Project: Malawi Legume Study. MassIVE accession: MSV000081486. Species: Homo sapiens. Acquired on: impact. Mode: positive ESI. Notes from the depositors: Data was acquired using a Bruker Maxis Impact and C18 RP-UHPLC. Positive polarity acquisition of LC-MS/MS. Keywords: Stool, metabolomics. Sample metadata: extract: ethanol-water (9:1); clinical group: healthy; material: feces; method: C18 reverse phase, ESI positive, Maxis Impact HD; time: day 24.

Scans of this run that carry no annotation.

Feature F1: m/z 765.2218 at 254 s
80.0547 11
87.0456 26
89.0614 92
102.0678 21
117.0922 13
124.0833 20
131.0716 10
133.0867 100
134.0898 12
146.0934 14
155.1014 20
166.0920 6
168.1079 8
177.1148 65
190.1224 17
199.1289 26
207.0526 7
210.1186 7
212.1367 10
221.1410 35
243.1552 22
254.1468 6
256.1644 8
263.1510 6
265.1667 14
287.1836 6
309.1832 9
763.6870 7

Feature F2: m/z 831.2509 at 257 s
80.0545 11
87.0436 15
89.0582 49
90.0646 10
102.0668 9
124.0817 8
131.0691 9
133.0855 100
134.0899 8
146.0924 15
155.0981 19
161.1163 9
166.0890 13
168.1061 14
175.0943 15
177.1133 48
199.1255 27
208.1295 10
212.1305 8
221.1375 32
234.1566 7
243.1504 20
265.1624 24
309.1810 15
371.2300 11
406.2490 7
617.3788 8
829.0060 8

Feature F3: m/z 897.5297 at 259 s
87.0425 18
89.0582 75
102.0659 12
117.0899 14
124.0783 12
131.0673 9
133.0847 100
134.0865 9
144.0756 6
146.0922 14
155.0964 11
177.1090 70
199.1234 16
203.1280 5
212.1326 8
219.1168 8
221.1363 44
243.1500 23
265.1587 22
283.1695 6
309.1888 12
353.2112 6
894.5215 9
894.7663 8
895.0194 5
895.2706 9
895.7540 12
896.0048 14

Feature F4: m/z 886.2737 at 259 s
80.0549 6
87.0435 21
89.0579 100
102.0672 19
117.0910 16
124.0797 30
131.0674 9
133.0827 85
134.0863 8
146.0927 14
155.0987 12
166.0872 9
175.0934 13
177.1105 54
188.0982 7
199.1202 15
212.1274 11
219.1143 8
221.1355 36
234.1473 7
243.1458 17
265.1597 24
283.1661 9
287.1760 9
309.1901 14
375.2309 7
397.2323 13
884.2728 16

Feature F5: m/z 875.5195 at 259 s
87.0417 15
89.0578 90
102.0666 14
117.0903 31
124.0775 21
133.0845 100
146.0939 17
155.0980 20
161.1171 14
168.1058 15
177.1097 61
199.1217 20
203.1286 8
221.1377 50
232.1243 8
234.1433 7
243.1497 21
265.1591 25
266.1773 7
287.1717 12
309.1847 12
739.3599 8
767.4734 7
872.5533 9
872.7516 8
873.0085 9
873.7424 11
873.9956 8

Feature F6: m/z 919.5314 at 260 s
87.0403 12
89.0578 63
102.0652 12
113.0572 7
117.0874 18
124.0787 14
133.0832 100
146.0896 13
155.0968 17
159.0982 6
161.1137 9
168.1023 10
175.0924 9
177.1071 55
178.1097 9
190.1163 11
199.1186 11
212.1304 9
221.1335 34
243.1445 31
265.1587 28
287.1711 9
309.1846 13
353.2101 7
916.7729 9
917.2654 8
917.7574 9
918.0147 16

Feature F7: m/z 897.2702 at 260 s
80.0528 6
87.0414 8
89.0576 58
102.0661 9
115.0737 6
124.0795 11
131.0645 7
133.0835 100
134.0871 11
161.1107 5
175.0917 8
177.1078 48
178.1143 7
199.1195 10
203.1236 6
221.1340 21
243.1444 6
265.1587 17
300.1727 5
307.1671 6
309.1834 13
353.2066 6
397.2324 9
485.2872 6
767.4494 6
894.5196 8
895.2583 8
895.7355 13

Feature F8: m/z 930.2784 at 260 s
87.0424 16
89.0576 77
102.0665 13
115.0729 10
117.0871 9
124.0790 28
131.0670 12
133.0828 100
146.0907 22
155.0977 15
168.1064 13
175.0903 14
177.1085 45
190.1131 7
199.1200 11
207.0562 10
221.1350 24
232.1222 7
243.1450 25
254.1371 9
265.1561 17
287.1688 14
309.1801 12
573.3281 9
705.4055 8
927.7836 8
928.2872 7
928.5129 8

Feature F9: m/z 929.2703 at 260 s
80.0536 25
87.0422 37
89.0574 100
117.0917 9
124.0767 27
133.0826 89
134.0863 12
144.0763 20
146.0909 16
161.1152 11
168.1026 30
175.0926 9
177.1084 74
178.1142 10
188.0955 10
190.1150 38
199.1205 10
219.1148 12
221.1033 10
221.1340 42
243.1438 24
265.1555 21
287.1689 12
309.1812 9
327.1921 11
353.2139 12
560.3368 10
929.2756 47

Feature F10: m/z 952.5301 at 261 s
87.0429 21
89.0571 74
102.0628 24
124.0712 11
133.0823 100
134.0864 14
155.0946 19
159.0962 17
168.1036 12
177.1064 64
199.1157 18
210.1063 10
212.1262 13
221.1072 10
221.1310 22
223.1441 10
243.1444 22
265.1309 10
265.1494 16
266.1652 11
309.1833 20
397.2288 20
949.5393 26
949.7929 15
950.0358 12
950.7737 26
951.0173 15
952.5165 44

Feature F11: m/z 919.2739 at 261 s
80.0528 16
87.0403 16
89.0564 50
102.0679 10
117.0850 27
124.0759 25
133.0819 100
146.0897 13
155.0954 24
161.1120 12
168.1065 14
177.1047 41
190.1174 13
199.1183 23
210.1093 9
212.1261 10
221.1297 31
243.1391 18
265.1632 19
287.1683 11
309.1805 12
340.1973 9
353.1974 9
619.3710 10
855.4628 11
916.5182 13
916.9973 10
917.7537 9

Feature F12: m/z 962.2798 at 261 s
80.0529 12
87.0392 17
89.0570 100
90.0628 8
107.0658 11
113.0550 8
124.0760 24
133.0796 55
146.0879 13
159.0953 8
161.1124 16
166.0873 12
177.1077 46
190.1094 9
199.1183 28
210.1093 9
219.1218 10
221.1310 28
243.1416 8
251.0713 9
265.1539 13
670.3751 8
688.1724 9
738.9241 10
958.7792 12
960.5012 10
960.7625 10
962.2844 17

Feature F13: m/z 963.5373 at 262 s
87.0415 13
89.0565 35
90.0595 9
117.0875 10
124.0764 22
131.0658 14
133.0801 100
134.0884 8
161.1111 10
166.0820 20
175.0893 19
177.1064 69
190.1137 12
199.1197 20
221.1294 23
243.1406 13
265.1596 20
287.1685 10
309.1754 19
353.2048 16
617.3491 9
793.4464 9
960.7891 13
961.0195 12
961.2765 15
961.5848 9
961.7982 11
962.0236 18

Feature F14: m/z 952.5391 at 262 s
80.0513 16
89.0564 62
102.0636 25
124.0761 30
133.0806 100
146.0836 16
155.0931 15
168.0997 13
177.1043 73
212.1217 13
221.1332 24
243.1368 16
244.1136 15
265.1572 13
278.1609 18
287.1722 32
309.1730 15
382.8022 12
384.2285 12
397.2274 13
450.2559 13
485.2727 12
573.3135 13
949.7621 31
950.0206 15
950.2812 18
950.7740 12
950.9910 12

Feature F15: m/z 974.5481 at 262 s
87.0412 18
89.0560 88
102.0635 22
124.0768 21
133.0808 100
134.0862 15
166.0850 13
168.1012 14
177.1064 80
178.1114 13
199.1199 9
219.1134 10
221.1299 39
223.1486 12
233.0597 16
254.1299 11
265.1555 18
309.1825 19
353.2011 10
375.2269 11
397.2302 15
485.2724 13
657.1913 9
971.8027 10
972.3140 9
972.7787 18
973.0227 22
974.5624 30

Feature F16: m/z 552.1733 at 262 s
80.0513 28
87.0403 16
89.0562 95
102.0636 38
107.0652 4
111.0680 4
117.0875 8
124.0759 46
131.0655 6
133.0809 100
134.0834 5
144.0721 9
146.0883 40
155.0935 24
164.0978 5
166.0848 10
168.1015 15
175.0871 5
177.1055 58
178.1087 4
188.0969 11
190.1145 8
199.1184 13
210.1089 6
221.1290 20
232.1205 5
243.1421 10
265.1562 5

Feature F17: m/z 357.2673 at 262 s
93.0652 7
95.0741 12
121.0923 7
135.1098 8
141.0329 10
149.1293 14
163.1417 9
165.1072 7
174.0485 8
196.1371 6
206.9528 7
209.9536 7
216.1679 7
220.0255 8
232.9668 8
232.9950 7
257.2202 8
258.1865 10
292.9040 11
297.9289 7
300.8713 8
301.2122 6
317.0234 6
328.9098 7
333.9365 8
338.4198 7
343.6654 18
357.2652 100

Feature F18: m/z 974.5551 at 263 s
87.0415 16
89.0559 28
102.0598 13
131.0656 21
133.0605 11
133.0807 100
161.1112 14
166.0833 18
177.1047 82
199.1212 14
212.1240 10
221.1290 19
243.1491 16
265.1603 9
310.1829 10
366.7204 10
399.2490 9
430.7410 10
516.3090 11
648.0454 10
665.5264 9
683.3575 9
741.4797 9
930.2384 10
968.5272 10
971.7872 25
972.2782 14
972.7775 10

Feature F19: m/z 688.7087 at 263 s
80.0523 21
87.0413 21
89.0568 97
102.0633 20
117.0864 12
124.0768 22
133.0818 100
144.0731 30
146.0892 17
155.0945 12
166.0835 36
177.1053 76
188.0970 28
199.0850 13
210.1091 26
221.1311 31
232.1191 16
235.7855 10
243.1411 16
251.0717 10
254.1344 22
685.5375 14
685.6986 14
686.3658 16
686.5303 30
686.6989 29
686.8682 20
687.0244 11

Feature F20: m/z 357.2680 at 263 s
83.0846 7
129.0946 5
135.0960 4
136.1167 9
155.0816 9
161.0986 5
161.1277 11
163.0692 5
173.1278 9
177.0846 5
177.1222 4
179.0873 4
183.1360 5
193.1164 8
203.1727 5
210.9606 5
221.1495 8
229.1471 5
229.9683 4
250.1943 8
259.1171 4
263.0776 6
270.9364 5
292.9779 4
330.0098 4
339.2619 6
355.2762 4
357.2697 100

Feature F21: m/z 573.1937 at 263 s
80.0529 31
87.0421 20
89.0573 90
90.0607 6
102.0648 43
113.0561 5
117.0885 7
124.0781 47
131.0676 7
133.0825 100
134.0858 4
144.0720 10
146.0910 40
155.0946 21
164.1000 5
166.0842 10
168.1039 18
175.0899 7
177.1079 65
178.1111 4
188.0986 12
190.1149 8
199.1209 18
219.1135 5
221.1329 18
243.1456 6
254.1370 5
265.1532 6

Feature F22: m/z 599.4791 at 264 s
80.0526 22
87.0421 17
89.0570 85
102.0648 32
117.0877 5
124.0775 44
131.0646 9
133.0822 100
134.0874 6
144.0730 14
146.0902 30
155.0949 19
164.1000 5
166.0851 22
168.1032 22
175.0857 11
177.1074 67
178.1094 6
188.0981 22
190.1161 10
199.1214 13
210.1092 11
221.1324 21
232.1230 12
243.1439 7
254.1358 9
265.1565 8
309.1678 5

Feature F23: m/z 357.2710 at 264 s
95.0805 8
120.0868 5
121.1001 7
147.1159 10
149.1261 10
157.1172 6
161.1289 19
162.1304 7
172.9417 6
173.1294 7
174.8875 6
188.1434 6
201.1629 7
202.1590 7
205.0156 7
217.1274 9
233.1609 6
243.2015 9
257.2211 12
275.1721 6
277.8589 6
297.0035 7
311.9064 7
314.9033 7
339.0241 6
339.2139 8
355.2598 13
357.2723 100

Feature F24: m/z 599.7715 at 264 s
80.0528 21
87.0420 20
89.0574 91
102.0658 28
111.0711 5
117.0878 9
124.0782 51
131.0666 6
133.0831 100
134.0869 5
144.0736 13
146.0911 33
155.0966 27
166.0871 21
168.1031 14
175.0891 5
177.1080 67
178.1114 4
188.0984 14
190.1163 9
199.1212 20
210.1112 12
221.1341 26
232.1252 11
243.1458 11
254.1374 4
265.1592 11
309.1831 5

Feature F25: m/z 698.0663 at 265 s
80.0531 16
87.0414 31
89.0574 79
102.0652 25
111.0697 7
117.0888 11
124.0783 39
133.0835 100
144.0731 12
146.0910 35
155.0968 29
164.1004 5
166.0872 12
168.1059 10
175.0914 7
177.1092 74
178.1098 5
188.1000 8
190.1169 11
199.1219 15
210.1101 7
221.1321 24
232.1256 14
243.1464 8
254.1382 8
265.1568 12
276.1499 6
309.1820 10

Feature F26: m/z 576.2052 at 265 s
80.0527 29
87.0416 19
89.0578 100
102.0652 42
107.0681 6
117.0868 9
124.0779 59
131.0668 7
133.0829 93
134.0868 6
144.0724 9
146.0905 37
155.0968 28
166.0869 14
168.1034 15
175.0941 5
177.1088 76
188.0987 10
190.1185 7
199.1209 10
210.1128 6
212.1292 6
219.1159 5
221.1341 23
232.1239 6
243.1440 6
265.1593 7
283.1669 6

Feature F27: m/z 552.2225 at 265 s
80.0534 36
87.0423 19
89.0576 96
102.0657 41
111.0693 8
117.0884 18
124.0781 62
131.0626 11
133.0835 100
134.0889 12
144.0754 16
146.0923 46
155.0954 33
166.0854 17
168.1048 17
177.1076 61
188.0968 12
199.1227 11
207.0504 17
210.1113 9
219.1058 9
221.1330 22
235.7866 12
251.0779 14
413.2259 16
511.1902 7
529.2042 30
530.2073 8

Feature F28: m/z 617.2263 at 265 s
80.0529 31
87.0422 19
89.0577 86
102.0656 45
117.0894 11
124.0787 44
131.0675 6
133.0830 100
134.0851 7
144.0739 15
146.0901 30
155.0956 23
164.1009 6
166.0883 15
168.1039 18
175.0936 8
177.1081 61
178.1131 5
188.0975 10
190.1163 9
199.1218 18
210.1140 12
212.1310 7
221.1324 25
232.1241 5
243.1441 8
254.1353 8
265.1599 13

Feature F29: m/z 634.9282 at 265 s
80.0528 28
87.0421 17
89.0573 100
102.0652 49
117.0882 8
124.0784 43
133.0830 99
134.0845 11
144.0734 34
146.0906 49
155.0952 24
166.0855 35
168.1044 12
177.1085 91
188.0989 27
190.1177 10
193.1065 14
199.1204 10
210.1119 21
221.1335 28
232.1247 20
243.1461 17
251.0743 9
254.1389 11
265.1581 13
276.1519 9
279.8135 9
283.1724 10

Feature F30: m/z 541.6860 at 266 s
80.0526 32
87.0427 35
89.0584 100
90.0624 9
102.0665 51
111.0734 12
124.0554 9
124.0781 60
131.0660 12
133.0832 91
146.0899 34
155.0959 46
164.0976 16
166.0856 24
168.1011 25
177.1097 51
178.1119 11
188.1000 8
190.1181 11
199.1227 22
207.0508 14
210.1099 12
218.0913 9
221.1351 24
232.1245 11
243.1480 9
283.1695 10
444.4069 12
